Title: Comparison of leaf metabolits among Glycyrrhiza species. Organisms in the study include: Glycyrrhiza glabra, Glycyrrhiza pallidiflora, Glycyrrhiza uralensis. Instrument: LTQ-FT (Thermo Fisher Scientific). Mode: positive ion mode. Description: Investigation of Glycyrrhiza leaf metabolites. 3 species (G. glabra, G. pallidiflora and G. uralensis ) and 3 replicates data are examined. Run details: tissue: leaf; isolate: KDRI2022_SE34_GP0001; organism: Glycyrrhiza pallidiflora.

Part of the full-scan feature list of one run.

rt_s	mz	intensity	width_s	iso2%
1828	533.127	3.7e4	11	-
1828	271.188	3.3e4	11	-
1828	528.172	3.2e4	11	-
1828	1083.297	2.9e4	11	-
1828	1061.315	2.8e4	10	-
1828	490.229	2.8e4	13	-
1828	316.573	2.0e4	11	-
1828	289.106	1.9e4	10	-
1832	491.164	5.0e4	10	-
1832	377.042	4.4e4	10	-
1832	469.182	3.9e4	10	-
1832	486.209	3.7e4	10	-
1832	289.107	3.6e4	8	-
1832	817.242	2.6e4	8	-
1832	286.084	2.4e4	8	-
1832	468.172	2.3e4	11	-
1834	473.142	9.9e4	11	-
1834	451.160	7.2e4	8	-
1834	918.341	3.0e4	10	-
1834	923.296	2.8e4	7	-
1834	665.282	2.2e4	13	-
1834	759.214	1.9e4	10	-
1835	990.398	2.4e4	6	-
1837	433.113	7.9e4	11	-
1837	523.218	3.1e4	9	-
1837	545.180	2.4e4	9	-
1838	503.192	8.0e4	11	-
1838	308.001	6.0e4	32	-
1838	538.229	5.3e4	12	43
1838	543.184	4.6e4	12	-
1838	663.154	3.1e4	9	-
1840	377.042	4.6e4	10	-
1840	641.145	2.4e4	9	-
1841	379.039	3.1e4	26	-
1844	447.129	2.4e4	9	-
1844	630.240	2.1e4	12	-
1847	600.266	6.1e4	9	-
1847	605.221	5.5e4	9	-
1847	591.171	5.3e4	9	-
1847	457.240	5.1e4	8	-
1848	733.196	7.3e4	10	-
1848	557.127	6.2e4	9	-
1848	799.158	4.5e4	13	-
1848	711.180	4.3e4	9	-
1848	535.126	4.1e4	10	-
1848	821.139	2.1e4	10	-
1850	494.260	2.1e4	12	-
1850	499.215	2.1e4	12	-
1852	435.259	8.1e4	10	-
1852	579.135	3.6e4	12	-
1852	452.286	3.1e4	9	-
1853	492.244	4.5e4	15	-
1854	380.032	6.2e4	6	-
1854	475.218	5.6e4	13	-
1856	414.234	5.0e4	8	-
1856	419.189	4.2e4	10	-
1856	406.244	2.2e4	10	-
1858	380.032	6.3e4	7	-
1858	705.295	2.1e4	14	-
1858	700.339	1.9e4	14	-
1863	433.110	2.4e4	15	-
1863	829.217	2.4e4	14	-
1863	435.129	2.0e4	17	-
1864	542.223	5.1e4	10	-
1864	543.242	3.4e4	11	-
1864	538.286	3.2e4	10	-
1865	271.188	3.2e4	40	-
1865	547.179	3.0e4	10	-
1867	235.181	9.7e4	6	-
1867	521.260	2.8e4	13	-
1868	433.100	2.7e4	8	-
1868	801.247	2.0e4	8	-
1870	475.218	7.7e4	15	-
1870	497.200	5.5e4	12	-
1870	492.244	4.4e4	11	-
1871	549.160	6.1e4	11	-
1871	575.210	2.5e4	7	-
1872	438.145	1.0e5	6	-
1872	307.101	4.2e4	17	-
1872	409.183	3.0e4	11	-
1872	247.570	2.0e4	5	-
1872	218.567	2.0e4	4	-
1874	380.032	7.1e4	31	-
1874	216.089	3.8e4	5	-
1874	1017.492	2.8e4	17	-
1874	906.398	2.7e4	8	-
1875	911.354	2.7e4	7	-
1875	823.337	2.1e4	7	-
1875	236.184	2.0e4	43	-
1876	867.261	5.2e4	15	-
1876	348.129	3.8e4	13	-
1876	873.278	3.7e4	13	-
1876	414.655	3.5e4	10	-
1876	216.095	2.8e4	13	-
1876	247.571	2.7e4	11	-
1876	889.371	2.7e4	10	-
1876	1118.724	2.4e4	30	-
1876	268.084	2.1e4	17	-
1876	391.194	1.9e4	7	-
1878	477.139	9.6e4	11	-
1878	415.148	9.2e4	13	-
1878	1260.491	9.1e4	9	20
1878	1243.466	8.2e4	7	25
1878	397.139	8.2e4	13	-
1878	1055.364	8.0e4	9	-
1878	216.090	7.8e4	13	-
1878	415.156	5.9e4	14	-
1878	425.635	5.7e4	11	-
1878	414.645	4.9e4	10	-
1878	307.096	4.7e4	14	-
1878	216.094	4.5e4	13	-
1878	218.568	4.5e4	13	-
1878	423.170	3.8e4	7	-
1878	423.166	3.1e4	11	-
1878	721.222	3.0e4	10	-
1878	434.121	2.9e4	14	-
1878	1125.685	2.9e4	17	-
1878	1262.439	2.8e4	9	-
1878	218.573	2.7e4	14	-
1878	218.570	2.4e4	15	-
1878	423.176	2.1e4	9	-
1878	612.209	2.0e4	20	-
1878	276.432	1.9e4	7	-
1879	1023.434	8.3e4	14	-
1879	423.158	4.8e4	10	-
1879	414.657	4.4e4	7	-
1879	641.183	3.9e4	11	-
1879	325.113	3.8e4	6	-
1879	848.270	3.3e4	9	-
1879	721.243	3.3e4	7	-
1879	848.240	3.3e4	9	-
1879	613.198	2.5e4	10	-
1879	307.099	2.4e4	13	-
1879	359.747	2.3e4	15	-
1879	425.654	1.9e4	10	-
1881	309.998	6.6e4	24	-
1881	425.648	3.7e4	10	-
1881	216.092	3.4e4	15	-
1881	379.039	3.2e4	27	-
1881	425.644	3.1e4	10	-
1881	218.571	3.1e4	15	-
1881	686.266	2.8e4	13	-
1881	435.136	2.3e4	13	-
1881	874.282	2.0e4	13	-
1882	308.001	7.3e4	58	-
1882	669.239	3.0e4	13	-
1882	663.154	2.1e4	13	-
1882	633.222	1.9e4	9	-
1884	377.042	5.3e4	14	-
1884	459.124	2.6e4	12	-
1884	658.198	2.0e4	13	-
1886	783.163	4.2e4	11	-
1886	453.107	2.1e4	12	-
1891	535.203	6.5e4	10	-
1891	308.002	5.1e4	8	-
1891	702.261	4.9e4	13	-
1891	707.216	4.6e4	11	-
1891	525.364	4.2e4	11	-
1891	667.224	3.0e4	10	-
1891	665.208	2.9e4	15	-
1891	557.185	2.2e4	11	-
1892	434.202	7.4e4	11	-
1894	235.181	9.1e4	7	-
1894	439.158	7.3e4	10	-
1894	377.042	4.3e4	9	-
1894	293.055	2.3e4	6	-
1895	488.088	5.2e4	19	-
1895	565.156	5.1e4	11	-
1895	378.025	4.0e4	52	-
1895	609.182	2.2e4	11	-
1896	725.187	4.5e4	14	-
1896	484.077	2.6e4	27	-
1896	435.165	2.1e4	9	-
1896	311.995	2.0e4	19	-
1898	487.079	2.5e4	14	-
1898	293.055	2.4e4	12	-
1898	597.218	2.1e4	7	-
1899	235.181	1.0e5	6	-
1899	499.215	7.1e4	9	-
1899	811.419	4.7e4	23	-
1899	1061.314	2.4e4	9	-
1899	614.220	2.2e4	9	-
1901	477.233	8.3e4	10	-
1901	494.260	7.2e4	10	-
1901	409.184	2.3e4	9	-
1902	810.400	3.8e4	24	-
1902	271.188	3.0e4	26	-
1902	475.218	2.4e4	7	-
1904	287.055	3.4e4	4	-
1905	617.138	6.4e4	18	-
1905	449.107	5.7e4	7	-
1905	298.078	4.6e4	6	-
1905	337.573	3.4e4	13	-
1907	617.123	7.6e4	16	-
1907	549.108	6.0e4	14	-
1907	846.189	4.7e4	13	-
1907	1081.168	3.7e4	16	28
1907	1078.237	2.9e4	11	-
1907	308.574	2.7e4	16	-
1907	911.722	2.0e4	7	-
1907	695.219	2.0e4	11	-
1908	297.577	1.1e5	11	-
1908	449.108	8.7e4	8	-
1908	596.158	7.8e4	13	-
1908	614.140	6.5e4	16	-
1908	1206.352	6.3e4	11	22
1908	297.581	5.7e4	11	-
1908	297.586	5.0e4	11	-
1908	232.552	3.4e4	10	-
1908	487.093	2.3e4	18	-
1908	1143.269	2.1e4	7	-
1908	308.567	2.1e4	13	-
1909	596.160	8.5e4	10	-
1909	287.055	7.3e4	14	-
1909	929.200	6.5e4	13	-
1909	298.085	5.4e4	13	-
1909	297.573	4.3e4	9	-
1909	1076.289	3.6e4	11	-
1909	297.574	3.5e4	10	-
1909	781.157	3.0e4	13	-
1909	414.233	2.8e4	6	-
1909	1013.206	2.0e4	8	-
1911	1078.738	3.6e4	11	-
1911	232.548	3.0e4	15	-
1911	525.364	2.5e4	8	-
1911	303.044	2.0e4	13	-
1911	1079.239	2.0e4	12	-
1911	232.554	2.0e4	16	-
1912	303.050	7.2e4	15	-
1912	716.125	2.6e4	16	-
1912	354.176	2.5e4	8	-
1914	377.042	4.5e4	18	-
1914	487.069	3.8e4	30	-
1914	1081.214	3.7e4	15	-
1914	951.122	2.6e4	16	-
1914	951.159	1.9e4	12	-
1915	488.088	5.2e4	11	-
1915	453.173	3.8e4	11	-
1915	487.079	3.8e4	8	-
1915	379.038	3.0e4	9	-
1915	359.131	2.7e4	10	-
1915	449.178	2.4e4	8	-
1915	467.111	2.3e4	10	-
1916	448.218	2.3e4	12	-
1918	533.260	2.0e4	10	-
1920	374.180	2.4e4	5	-
1922	308.001	5.4e4	8	-
1922	810.902	3.3e4	29	-
1922	379.039	3.1e4	19	-
1922	236.184	2.2e4	22	-
1923	377.042	4.2e4	12	-
1923	557.163	2.3e4	8	-
1923	625.276	2.1e4	58	-
1925	379.137	9.9e4	10	-
1925	374.181	6.3e4	10	-
1925	552.208	2.8e4	11	-
1927	271.188	3.3e4	32	-
1927	695.293	3.1e4	10	-
1927	609.218	2.1e4	15	-
1927	711.288	2.1e4	8	-
1930	457.241	8.2e4	14	-
1930	535.275	3.3e4	11	-
1932	308.001	6.5e4	17	-
1932	452.286	6.0e4	13	-
1932	545.330	5.9e4	11	-
1932	668.292	3.1e4	10	-
1932	557.257	3.0e4	10	-
1932	552.302	2.6e4	10	-
1933	525.364	5.3e4	18	-
1933	435.259	2.7e4	16	-
1934	448.218	3.1e4	7	-
1934	810.875	2.6e4	32	-
1936	453.173	4.0e4	7	-
1939	563.155	4.2e4	10	-
1939	549.160	2.1e4	9	-
1939	543.242	2.1e4	11	-
1939	236.184	2.1e4	17	-
1940	717.201	3.5e4	9	-
1940	695.187	2.5e4	9	-
1940	423.090	2.4e4	10	-
1942	436.218	4.2e4	17	-
1942	695.207	2.3e4	9	-
1942	538.286	2.1e4	11	-
1943	308.567	3.0e4	10	-
1944	911.723	6.9e4	14	-
1944	619.155	4.1e4	19	-
1944	434.202	2.1e4	13	-
1946	1213.314	7.6e4	14	-
1946	380.032	7.0e4	27	-
1946	308.001	6.1e4	9	-
1946	1208.299	5.2e4	11	-
1946	1211.210	3.5e4	14	-
1946	614.114	3.4e4	14	-
1946	1211.271	3.2e4	14	-
1946	379.039	2.9e4	14	-
1946	596.128	2.9e4	14	-
1946	614.130	2.7e4	14	-
1946	433.113	2.1e4	11	-
1946	911.166	2.0e4	11	-
1946	911.201	1.9e4	13	-
1947	297.575	5.8e4	16	-
1947	1189.285	5.4e4	13	29
1947	1189.233	5.3e4	13	22
1947	337.573	5.3e4	15	-
1947	445.147	3.3e4	7	-
1947	1102.701	2.2e4	14	-
1947	539.591	2.1e4	14	-
1949	297.586	1.0e5	11	-
1950	594.663	4.1e4	11	-
1950	297.588	4.1e4	11	-
1950	1122.299	2.1e4	9	-
1950	493.135	2.0e4	6	-
1952	911.221	7.6e4	14	-
1952	297.573	5.7e4	14	-
1952	445.147	5.4e4	7	-
1952	423.165	5.0e4	13	-
1952	308.574	4.6e4	19	-
1952	1039.308	3.9e4	10	-
1952	308.567	3.6e4	13	-
1952	271.188	3.2e4	19	-
1952	440.179	2.7e4	13	-
1952	287.049	2.6e4	13	-
1952	614.632	2.4e4	13	-
1952	1285.380	2.1e4	9	-
1952	614.616	2.0e4	16	-
1952	825.220	1.9e4	7	-
1953	287.055	8.5e4	14	-
1953	298.087	5.7e4	14	-
1953	298.089	3.4e4	10	-
1953	1263.400	2.8e4	10	-
1953	1203.442	2.5e4	20	-
1953	375.238	2.2e4	11	-
1953	512.173	2.0e4	11	-
1954	686.267	9.4e4	9	-
1954	380.032	7.2e4	6	-
1954	669.240	6.7e4	12	-
1954	338.075	2.2e4	7	-
1954	477.233	1.9e4	4	-
1956	691.222	8.4e4	12	-
1956	654.240	2.5e4	8	-
1956	691.190	2.0e4	7	-
1957	725.230	7.8e4	11	-
1957	492.244	6.1e4	14	-
1957	497.200	5.9e4	11	-
1957	619.203	3.3e4	12	-
1957	659.196	3.2e4	11	-
1957	311.995	1.9e4	73	-
1959	415.136	3.5e4	5	-
1959	312.581	2.9e4	10	-
1959	394.157	2.7e4	5	-
1961	377.180	4.5e4	7	-
1962	415.137	8.8e4	11	-
1962	395.191	6.4e4	8	-
1962	412.128	3.7e4	9	-
1962	371.206	3.4e4	7	-
1962	475.218	2.9e4	13	-
1962	695.293	2.6e4	10	-
1962	307.102	2.2e4	6	-
1962	236.184	2.0e4	9	-
1964	685.199	8.6e4	10	-
1964	312.581	6.7e4	6	-
1964	555.208	6.3e4	9	-
1964	802.314	5.6e4	9	60
1964	410.177	5.5e4	13	-
1964	547.346	4.0e4	8	-
1964	608.202	3.4e4	8	-
1964	231.102	3.4e4	9	-
1964	807.270	3.0e4	9	-
1964	807.241	3.0e4	9	-
1964	435.129	2.5e4	17	-
1964	525.345	2.3e4	8	-
1964	413.146	2.2e4	6	-
1964	395.181	2.1e4	13	-
1966	410.170	8.8e4	13	-
1966	393.144	8.0e4	13	-
1966	393.151	5.3e4	13	-
1966	481.168	5.3e4	8	-
1966	785.303	5.3e4	9	14
1966	802.287	5.1e4	9	-
1966	609.220	3.8e4	9	-
1966	412.224	2.8e4	11	-
1966	805.295	2.0e4	8	-
1966	205.091	2.0e4	9	-
1967	436.218	1.0e5	6	-
1967	809.322	9.3e4	9	35
1967	417.161	7.3e4	14	-
1967	412.206	6.8e4	13	-
1967	806.403	5.9e4	9	-
1967	438.234	5.0e4	9	-
1967	412.215	4.8e4	16	-
1967	208.389	4.6e4	14	-
1967	476.213	4.4e4	9	-
1967	789.376	4.3e4	8	-
1967	410.187	3.5e4	11	-
1967	787.340	3.3e4	13	-
1967	417.179	3.2e4	13	-
1967	443.189	3.1e4	11	-
1967	377.171	3.1e4	13	-
1967	625.286	3.1e4	8	-
1967	811.343	2.7e4	13	-
